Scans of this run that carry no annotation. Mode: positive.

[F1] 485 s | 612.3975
# m/z (Th),Int.
117.0533,47
133.0850,15
223.1122,18
305.2508,15
359.1730,27
429.2495,17
583.3986,32
583.8989,17
609.3441,43
610.3439,11
612.3995,999

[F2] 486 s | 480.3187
# m/z (Th),Int.
113.9652,38
397.2381,36
478.3166,38
480.3199,999

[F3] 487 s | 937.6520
# m/z (Th),Int.
215.1611,8
937.6509,999

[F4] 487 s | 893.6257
# m/z (Th),Int.
157.1195,6
893.6258,999

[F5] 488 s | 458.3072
# m/z (Th),Int.
203.1114,33
218.8656,13
232.1336,16
289.1302,23
355.1983,14
455.2986,45
456.3015,15
458.3059,999

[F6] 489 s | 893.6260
# m/z (Th),Int.
893.6258,999

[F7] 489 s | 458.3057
# m/z (Th),Int.
173.0450,13
203.1125,20
289.1339,14
307.1435,7
337.1845,7
339.2277,7
347.1778,8
355.1943,12
387.2172,8
405.2153,12
426.2695,8
455.2993,62
455.8018,30
456.3010,19
458.3067,999

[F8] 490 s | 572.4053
# m/z (Th),Int.
59.0511,143
81.0291,103
117.0897,999
118.0925,115
157.1049,115
175.1313,577
233.1761,169
255.1551,142
291.2155,87
313.1960,344
331.2130,191
371.2406,282
389.2531,445
390.2552,120
429.2852,185
447.2960,208
487.3305,241
505.3417,166
506.3482,91
545.3677,181
546.3697,94
563.3798,181

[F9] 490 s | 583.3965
# m/z (Th),Int.
117.0907,8
580.3887,18
580.8907,8
581.3854,7
583.3965,999

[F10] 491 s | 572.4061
# m/z (Th),Int.
59.0512,131
81.0310,86
117.0900,999
157.1208,102
175.1315,588
233.1752,212
255.1568,195
273.1706,66
291.2176,90
313.1990,347
331.2097,176
371.2430,206
389.2533,368
390.2577,118
429.2817,227
430.2855,72
447.2962,408
487.3272,154
488.3270,66
505.3347,183
545.3722,166
563.3748,149

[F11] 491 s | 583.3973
# m/z (Th),Int.
117.0896,7
447.2953,6
580.3871,9
583.3972,999

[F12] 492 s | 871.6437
# m/z (Th),Int.
99.0793,377
115.0743,109
117.0895,111
157.1210,999
158.1244,98
175.1310,66
215.1637,111
233.1741,51

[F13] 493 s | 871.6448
# m/z (Th),Int.
99.0799,245
101.0945,40
115.0740,146
117.0889,107
157.1210,999
158.1259,76
159.1359,55
175.1316,46
215.1642,122
233.1726,51
273.2082,31

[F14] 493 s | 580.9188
# m/z (Th),Int.
59.0498,153
117.0903,999
175.1310,310
186.1218,222
233.1759,242
281.1672,177
310.1867,167
313.1935,300
331.2128,477
339.2141,179
347.1724,155
371.2491,262
389.2527,729
447.2903,304
448.2974,355
505.3267,302
506.3463,179
561.3454,185
563.3801,193

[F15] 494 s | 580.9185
# m/z (Th),Int.
117.0898,545
157.1042,215
175.1315,351
203.1124,154
233.1737,251
314.2051,235
331.2078,466
371.2430,326
389.2509,762
390.2595,192
447.2978,999
448.2980,245
505.3429,517
506.3405,170
561.3589,192
563.3774,407

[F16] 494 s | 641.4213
# m/z (Th),Int.
117.0527,53
175.0952,9
283.2576,11
554.3717,10
605.4129,8
612.4165,17
612.9166,19
639.9203,8
641.4217,999

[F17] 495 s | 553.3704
# m/z (Th),Int.
157.1221,35
550.6378,94
551.6407,33
553.3675,999

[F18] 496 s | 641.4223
# m/z (Th),Int.
117.0525,45
175.0977,5
223.1105,6
371.2032,9
612.4155,19
612.9159,13
613.4237,12
639.4127,9
639.9195,6
641.4216,999

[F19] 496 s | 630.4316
# m/z (Th),Int.
117.0535,999
117.0886,80
118.0555,63
133.0862,54
157.0857,52
175.0961,227
186.1026,64
233.1389,72
313.1599,87
371.2075,99
389.2184,155
429.2831,53
447.2626,52
545.3459,95
627.0272,93
627.3734,51
627.4148,49
627.7004,73
628.3897,57

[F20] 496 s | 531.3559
# m/z (Th),Int.
528.3415,21
531.3536,999

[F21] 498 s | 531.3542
# m/z (Th),Int.
510.3371,42
531.3549,999

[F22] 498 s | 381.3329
# m/z (Th),Int.
111.0361,122
127.0286,37
129.0477,124
145.0418,110
363.3229,130
364.3282,39
365.3040,59
381.3314,999

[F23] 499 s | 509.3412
# m/z (Th),Int.
509.3429,999

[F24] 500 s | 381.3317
# m/z (Th),Int.
111.0352,72
113.0155,61
127.0322,50
129.0465,183
131.0283,50
145.0424,86
347.2902,45
363.3211,165
364.3246,76
365.3020,45
381.3323,999

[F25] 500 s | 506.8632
# m/z (Th),Int.
506.3200,999

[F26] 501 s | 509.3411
# m/z (Th),Int.
488.3224,15
509.3416,999

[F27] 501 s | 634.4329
# m/z (Th),Int.
99.0798,31
157.1220,39
429.2878,23
581.2426,21
631.4293,26
634.4327,999

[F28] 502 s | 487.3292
# m/z (Th),Int.
115.0744,7
157.1228,15
203.1136,6
347.1774,7
466.3075,10
466.8028,13
484.3178,17
484.8171,16
485.3170,8
487.3289,999

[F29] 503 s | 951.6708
# m/z (Th),Int.
157.1212,6
951.6715,999

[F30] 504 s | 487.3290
# m/z (Th),Int.
157.1221,7
203.1092,5
347.1757,5
429.2874,6
466.3076,12
466.8054,9
484.3199,17
484.8188,9
487.3287,999

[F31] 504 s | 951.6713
# m/z (Th),Int.
157.1218,7
951.6714,999

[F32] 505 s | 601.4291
# m/z (Th),Int.
99.0804,107
115.0741,111
117.0899,999
157.1036,98
175.1312,531
233.1754,262
234.1777,96
255.1581,127
291.2184,98
313.1989,308
314.2018,76
331.2104,126
371.2455,177
389.2538,352
390.2566,90
429.2870,180
447.2941,291
448.2994,94
487.3263,200
505.3382,183
545.3689,112
563.3822,218

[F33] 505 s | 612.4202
# m/z (Th),Int.
117.0900,9
175.1322,7
612.4196,999

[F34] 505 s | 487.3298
# m/z (Th),Int.
157.1212,9
203.1112,6
371.2446,7
429.2894,8
466.3074,10
466.8078,7
467.3057,6
484.3205,18
484.8204,11
485.3228,6
487.3300,999

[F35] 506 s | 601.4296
# m/z (Th),Int.
81.0310,92
99.0805,79
115.0731,75
117.0901,999
157.1053,82
157.1219,98
175.1332,695
186.1267,77
233.1754,237
255.1561,145
313.2007,346
331.2112,208
371.2412,198
389.2538,453
390.2552,120
429.2879,202
447.2959,384
487.3250,109
505.3378,319
506.3461,81
545.3792,147
563.3829,202

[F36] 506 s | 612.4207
# m/z (Th),Int.
117.0901,12
175.1337,6
233.1757,6
447.2995,8
609.3475,6
609.4095,12
609.9110,6
612.4211,999

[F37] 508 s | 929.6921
# m/z (Th),Int.
99.0800,304
101.0952,49
115.0743,147
117.0897,98
118.0937,31
157.1217,999
158.1261,80
159.1349,33
175.1345,81
215.1641,109
216.1729,31
233.1750,41
927.1245,33

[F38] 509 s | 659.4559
# m/z (Th),Int.
81.0313,50
117.0540,999
117.0912,171
118.0566,94
157.0849,76
175.0971,338
175.1312,52
186.1059,105
233.1445,93
234.1436,54
313.1773,54
389.2341,49
429.2495,71
447.2758,57
487.3321,48
603.4023,49
656.4286,84

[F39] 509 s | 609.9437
# m/z (Th),Int.
115.0745,303
117.0902,723
175.1326,668
186.1266,327
233.1798,362
313.2013,782
331.2123,444
389.2566,999
447.2971,779
505.3399,672
561.3625,265
563.3863,506
606.4051,348

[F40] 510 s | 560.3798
# m/z (Th),Int.
99.0777,11
560.3795,999

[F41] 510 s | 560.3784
# m/z (Th),Int.
157.1240,18
175.1345,16
539.8603,11
560.3788,999

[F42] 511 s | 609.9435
# m/z (Th),Int.
117.0907,999
447.3012,909

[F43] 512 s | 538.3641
# m/z (Th),Int.
73.0469,12
115.0720,16
223.0665,38
224.0649,14
225.0456,14
267.0032,18
281.0532,18
285.0097,47
286.0116,12
299.0599,30
355.0745,61
356.0727,19
517.3434,17
535.8498,15
538.3641,999

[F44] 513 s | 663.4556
# m/z (Th),Int.
117.0921,39
157.1210,24
175.1357,23
663.4539,999

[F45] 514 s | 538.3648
# m/z (Th),Int.
282.2820,12
517.3354,17
517.8366,14
538.3635,999

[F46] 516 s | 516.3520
# m/z (Th),Int.
115.0755,7
157.1225,16
495.3266,13
495.8303,10
513.3438,6
513.8461,6
514.3443,5
516.3514,999

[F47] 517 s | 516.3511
# m/z (Th),Int.
157.1217,7
495.3283,15
495.8303,11
513.3419,6
513.8448,6
516.3512,999

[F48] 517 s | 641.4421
# m/z (Th),Int.
117.0909,12
175.1339,8
641.4418,999

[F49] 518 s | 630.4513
# m/z (Th),Int.
115.0740,135
117.0904,999
118.0932,134
157.1055,135
157.1199,160
175.1331,722
176.1372,113
233.1746,405
255.1570,198
313.2005,337
331.2086,248
371.2437,216
389.2563,431
390.2566,119
429.2889,225
447.2956,287
487.3301,275
505.3439,136
545.3734,167
563.3868,126
603.4170,107
621.4235,199

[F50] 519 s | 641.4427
# m/z (Th),Int.
117.0906,9
175.1322,9
389.2548,6
641.4424,999

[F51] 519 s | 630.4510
# m/z (Th),Int.
99.0777,93
115.0751,98
117.0901,999
157.1064,70
157.1185,80
175.1327,611
176.1363,83
233.1752,303
255.1571,120
313.2012,259
331.2127,205
371.2445,226
389.2547,308
390.2543,68
429.2872,93
447.2937,271
487.3277,138
505.3392,297
545.3671,109
563.3813,170
621.4265,154
622.4257,92

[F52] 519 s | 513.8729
# m/z (Th),Int.
81.0706,288
99.0792,298
115.0756,241
157.1218,792
273.1698,199
289.1307,247
295.1899,168
353.2394,166
371.2442,371
389.2557,164
429.2869,452
463.2735,172
469.3206,193
487.3306,176
495.3293,999
495.8293,389

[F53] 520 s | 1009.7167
# m/z (Th),Int.
157.1220,11
1006.7708,5
1009.7158,999

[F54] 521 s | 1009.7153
# m/z (Th),Int.
157.1203,13
1009.7159,999

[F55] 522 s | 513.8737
# m/z (Th),Int.
157.1216,856
495.3287,706
511.3710,999

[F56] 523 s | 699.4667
# m/z (Th),Int.
117.0552,37
117.0930,14
133.0809,18
157.1183,14
175.1326,18
670.4504,13
670.9598,15
697.4578,31
699.4658,999

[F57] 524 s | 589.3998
# m/z (Th),Int.
175.1329,9
568.3656,10
586.3963,12
589.3986,999

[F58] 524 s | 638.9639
# m/z (Th),Int.
175.1312,999
389.2557,974
447.3006,613
505.3476,420
563.3854,806
636.7168,344
637.4026,336

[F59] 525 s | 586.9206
# m/z (Th),Int.
157.1200,999
558.0195,680
568.3820,597

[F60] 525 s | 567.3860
# m/z (Th),Int.
117.0884,11
157.1235,24
565.6210,9
567.3870,999

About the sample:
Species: Mus musculus
MS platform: impact
Method: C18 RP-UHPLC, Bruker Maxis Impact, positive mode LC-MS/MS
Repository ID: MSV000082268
